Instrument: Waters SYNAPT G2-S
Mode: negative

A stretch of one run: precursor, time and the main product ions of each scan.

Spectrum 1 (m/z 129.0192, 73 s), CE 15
peakList:
- [107.082, 100]

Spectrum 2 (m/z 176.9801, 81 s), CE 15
peakList:
- [111.010, 100]
- [150.034, 100]
- [110.035, 59]
- [135.916, 58]
- [166.016, 52]
- [96.944, 50]
- [148.051, 45]
- [132.992, 43]
- [89.023, 38]
- [136.075, 38]
- [161.049, 38]

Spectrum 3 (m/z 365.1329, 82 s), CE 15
peakList:
- [245.092, 100]
- [158.060, 66]
- [130.065, 46]
- [156.084, 34]
- [142.064, 30]
- [159.069, 22]
- [214.101, 22]
- [365.134, 21]
- [166.065, 20]
- [176.981, 20]
- [183.095, 20]
- [190.856, 20]
- [239.077, 20]
- [200.091, 19]

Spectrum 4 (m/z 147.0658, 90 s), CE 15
peakList:
- [147.067, 100]
- [140.422, 95]

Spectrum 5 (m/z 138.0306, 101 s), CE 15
peakList:
- [107.786, 100]

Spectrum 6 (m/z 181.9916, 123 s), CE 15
peakList:
- [181.992, 100]
- [105.960, 3]

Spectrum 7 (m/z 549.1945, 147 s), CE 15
peakList:
- [207.065, 100]
- [287.022, 87]
- [207.069, 49]
- [212.001, 42]
- [163.077, 39]
- [137.023, 37]
- [178.053, 30]
- [212.006, 28]
- [519.230, 27]
- [326.952, 20]
- [79.957, 18]
- [145.060, 17]
- [93.035, 15]
- [230.995, 15]

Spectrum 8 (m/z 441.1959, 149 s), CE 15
peakList:
- [441.196, 100]
- [383.191, 98]
- [384.194, 20]
- [339.165, 13]
- [365.182, 4]
- [385.196, 2]

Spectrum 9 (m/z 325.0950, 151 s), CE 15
peakList:
- [90.986, 100]
- [325.094, 82]
- [173.021, 68]
- [80.965, 61]
- [178.966, 53]
- [243.123, 52]
- [245.081, 51]
- [230.070, 43]
- [178.962, 42]
- [107.050, 37]
- [245.092, 36]
- [156.048, 24]
- [174.027, 21]
- [188.072, 19]

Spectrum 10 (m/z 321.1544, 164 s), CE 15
peakList:
- [321.155, 100]
- [113.025, 56]
- [75.009, 51]
- [243.127, 49]
- [123.005, 48]
- [207.026, 48]
- [283.145, 43]
- [86.975, 39]
- [123.044, 35]
- [187.073, 35]
- [96.958, 33]
- [278.021, 31]
- [243.101, 28]
- [209.097, 24]

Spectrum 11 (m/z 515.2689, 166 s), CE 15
peakList:
- [515.270, 100]
- [151.040, 1]
- [451.059, 1]
- [101.025, 1]
- [427.461, 1]
- [151.044, 1]
- [168.026, 1]
- [331.119, 1]
- [230.996, 1]

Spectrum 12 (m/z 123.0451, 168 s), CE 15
peakList:
- [82.884, 100]
- [123.048, 65]
- [108.024, 46]
